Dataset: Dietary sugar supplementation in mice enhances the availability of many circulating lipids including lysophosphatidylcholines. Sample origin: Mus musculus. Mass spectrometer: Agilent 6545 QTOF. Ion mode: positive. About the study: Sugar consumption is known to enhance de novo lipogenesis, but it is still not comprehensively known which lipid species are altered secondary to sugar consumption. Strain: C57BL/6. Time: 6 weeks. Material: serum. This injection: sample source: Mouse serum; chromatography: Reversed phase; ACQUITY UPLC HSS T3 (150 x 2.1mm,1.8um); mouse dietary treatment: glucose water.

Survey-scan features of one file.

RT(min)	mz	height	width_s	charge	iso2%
2.73	281.2	5.2e2	7	-	-
2.73	309.3	2.6e2	4	-	-
2.74	674.5	9.8e2	10	1	-
2.75	219.1	6.7e2	13	-	-
2.75	1254.7	2.9e2	7	-	-
2.75	1078.8	5.7e2	86	-	-
2.76	263.2	4.2e2	8	-	-
2.76	371.2	2.8e2	4	-	-
2.78	413.2	5.9e2	6	-	-
2.79	299.2	3.8e2	5	-	-
2.80	386.2	9.5e2	7	-	-
2.80	457.3	1.1e3	8	-	-
2.81	313.1	1.1e3	9	-	-
2.81	410.2	4.7e2	6	-	-
2.83	251.1	9.6e2	7	-	-
2.83	220.2	9.2e2	6	-	-
2.84	323.1	1.0e3	7	-	-
2.84	566.8	3.2e2	3	-	-
2.85	424.3	3.3e2	3	-	-
2.86	256.3	4.2e2	10	-	-
2.90	892.5	2.9e2	6	-	-
2.91	302.3	7.8e2	8	-	-
2.92	449.2	5.0e2	7	-	-
2.93	592.3	3.9e2	7	-	-
2.94	588.8	3.2e2	8	-	-
2.94	848.5	3.1e2	6	-	-
2.94	278.2	9.5e2	7	-	-
2.95	287.2	3.4e2	5	-	-
2.95	297.2	3.1e2	8	-	-
2.96	280.3	7.6e2	15	-	-
2.96	1320.7	5.5e2	97	-	-
2.96	522.2	3.7e2	5	-	-
2.96	653.9	3.2e2	5	-	-
2.96	1452.7	3.0e2	2	-	-
2.97	1298.7	6.7e2	94	-	-
2.97	277.2	6.2e2	26	-	-
2.97	880.8	2.6e2	8	-	-
2.99	653.4	4.7e2	7	-	-
2.99	609.4	6.4e2	11	-	-
2.99	625.9	3.5e2	7	-	-
3.00	647.4	4.9e2	7	-	-
3.00	669.5	4.1e2	5	-	-
3.00	647.9	3.8e2	5	-	-
3.01	515.4	1.0e3	8	-	-
3.01	631.4	5.6e2	10	-	-
3.01	492.3	3.4e2	4	-	-
3.02	566.3	8.8e2	6	1	-
3.02	468.3	5.7e2	6	-	-
3.02	237.2	3.8e2	5	-	-
3.02	390.9	3.7e2	19	-	-
3.02	214.9	3.2e2	3	-	-
3.03	609.9	5.1e2	10	-	-
3.03	625.4	4.9e2	9	-	-
3.04	440.9	4.4e2	98	-	-
3.04	387.2	3.0e2	5	-	-
3.04	487.4	1.1e3	7	1	-
3.05	587.4	7.7e2	12	-	-
3.05	603.4	5.6e2	9	-	-
3.06	501.4	1.7e3	8	1	-
3.06	566.8	3.0e2	3	-	-
3.06	288.3	2.9e2	5	-	-
3.07	258.3	4.6e2	10	-	-
3.08	1100.8	7.9e2	168	-	-
3.08	732.5	7.3e2	10	1	-
3.08	658.5	5.0e2	12	-	-
3.08	516.4	4.6e2	9	-	-
3.08	184.1	3.4e2	4	-	-
3.08	588.8	3.1e2	7	-	-
3.09	587.9	4.6e2	13	-	-
3.09	581.9	4.6e2	7	-	-
3.09	245.2	1.7e3	6	1	-
3.09	565.4	8.1e2	11	-	-
3.09	200.2	3.2e2	5	-	-
3.10	486.3	1.4e3	8	-	-
3.10	334.2	1.4e3	6	-	-
3.10	219.2	1.1e3	6	-	-
3.10	242.9	4.9e2	41	-	-
3.10	241.2	4.3e2	6	-	-
3.10	848.5	2.6e2	5	-	-
3.11	500.3	1.1e3	8	-	-
3.11	581.4	6.7e2	8	-	-
3.11	336.2	5.1e2	4	-	-
3.12	399.2	1.5e3	7	1	-
3.12	559.4	8.1e2	8	-	-
3.12	565.9	5.1e2	12	-	-
3.12	416.2	4.1e2	6	-	-
3.14	924.8	1.1e3	85	-	-
3.14	543.8	5.6e2	11	-	-
3.14	559.9	5.1e2	10	-	-
3.15	521.3	7.2e2	11	-	-
3.15	1024.6	3.6e2	10	-	-
3.15	1518.6	2.5e2	5	-	-
3.16	537.4	7.3e2	9	-	-
3.16	990.7	2.7e2	4	-	-
3.17	268.3	8.9e2	7	-	-
3.17	640.4	8.2e2	10	-	-
3.17	521.8	4.2e2	14	-	-
3.17	251.2	3.6e2	5	-	-
3.17	1068.6	2.9e2	4	-	-
3.17	760.5	2.8e2	4	-	-
3.17	716.4	2.8e2	6	-	-
3.18	499.3	7.9e2	6	-	-
3.18	493.4	7.5e2	10	-	-
3.18	390.9	3.5e2	9	-	-
3.19	936.6	6.8e2	14	-	-
3.19	980.6	4.9e2	14	-	-
3.19	484.4	2.6e2	5	-	-
3.19	537.9	5.1e2	7	-	-
3.20	640.9	4.7e2	7	-	-
3.21	477.3	5.0e2	10	-	-
3.22	331.2	6.8e2	6	-	-
3.23	515.9	4.5e2	10	-	-
3.23	937.6	3.9e2	9	-	-
3.23	968.7	3.3e2	3	-	-
3.23	499.8	3.5e2	10	-	-
3.24	567.4	4.9e2	7	-	-
3.28	471.3	6.1e2	9	-	-
3.28	493.9	3.6e2	9	-	-
3.30	471.8	4.1e2	6	-	-
3.31	892.5	8.5e2	11	1	-
3.31	214.9	3.5e2	5	-	-
3.32	849.5	5.8e2	9	-	-
3.32	390.9	3.0e2	3	-	-
3.32	592.3	2.7e2	3	-	-
3.33	449.8	3.5e2	6	-	-
3.33	449.3	6.3e2	7	-	-
3.33	1474.7	3.7e2	9	-	-
3.34	924.8	9.5e2	84	-	-
3.35	848.5	1.2e3	11	-	-
3.35	256.3	6.3e2	8	-	-
3.35	880.6	4.6e2	9	-	-
3.35	412.9	3.3e2	15	-	-
3.36	836.6	6.8e2	9	-	-
3.37	1496.6	3.9e2	28	-	-
3.38	804.5	1.1e3	13	-	-
3.40	748.8	1.2e3	23	-	-
3.40	1254.7	3.2e2	4	-	-
3.41	258.3	6.0e2	8	-	-
3.41	805.5	5.6e2	12	-	-
3.42	427.3	4.2e2	9	-	-
3.43	297.2	2.9e2	2	-	-
3.43	284.3	1.1e3	8	-	-
3.44	748.5	1.0e3	11	-	-
3.44	470.3	5.1e2	10	-	-
3.44	1166.7	2.5e2	5	-	-
3.45	792.6	9.4e2	9	1	-
3.46	390.9	3.0e2	4	-	-
3.47	760.5	1.1e3	11	1	-
3.47	749.5	5.4e2	10	-	-
3.47	535.8	3.7e2	5	-	-
3.48	456.3	8.7e2	7	-	-
3.48	790.6	3.6e2	10	-	-
3.48	214.9	3.1e2	8	-	-
3.48	1518.6	2.8e2	3	-	-
3.48	398.3	1.3e3	11	-	-
3.48	386.2	5.8e2	10	-	-
3.48	300.3	3.9e2	8	-	-
3.48	528.4	3.2e2	4	-	-
3.49	535.3	5.0e2	16	-	-
3.49	200.2	4.3e2	5	-	-
3.50	717.4	4.9e2	10	-	-
3.50	483.4	4.8e2	8	-	-
3.50	716.5	3.0e2	2	-	-
3.53	716.4	9.5e2	12	-	-
3.55	390.9	3.1e2	4	-	-
3.56	588.8	3.3e2	24	-	-
3.57	293.2	4.3e2	6	-	-
3.57	283.2	3.8e2	5	-	-
3.57	265.3	4.1e2	5	-	-
3.58	704.5	1.2e3	10	1	-
3.58	672.4	7.6e2	10	-	-
3.58	512.3	5.3e2	8	-	-
3.60	1452.7	2.7e2	7	-	-
3.61	301.2	4.0e2	7	-	-
3.61	412.9	2.8e2	4	-	-
3.62	661.5	5.8e2	11	-	-
3.62	673.4	4.1e2	5	-	-
3.63	253.2	8.8e2	13	-	-
3.63	628.4	4.8e2	13	-	-
3.64	515.4	1.7e3	16	-	-
3.64	660.5	1.5e3	10	-	-
3.64	304.2	4.0e2	4	-	-
3.64	297.3	3.4e2	5	-	-
3.64	566.3	3.0e2	4	-	-
3.66	590.3	1.1e3	7	1	-
3.66	664.5	2.7e2	6	-	-
3.67	501.4	1.4e3	16	-	-
3.67	296.3	1.2e3	9	-	-
3.67	185.1	3.1e2	8	-	-
3.67	242.9	3.6e2	8	-	-
3.67	550.3	2.9e2	4	-	-
3.68	572.4	1.5e3	3	1	-
3.68	902.8	7.0e2	130	-	-
3.68	766.3	5.4e2	10	-	-
3.68	269.3	4.9e2	8	-	-
3.68	226.3	3.6e2	7	-	-
3.69	286.3	1.2e3	12	-	-
3.69	516.4	6.2e2	17	-	-
3.69	578.3	3.3e2	7	-	-
3.70	300.3	4.0e2	7	-	-
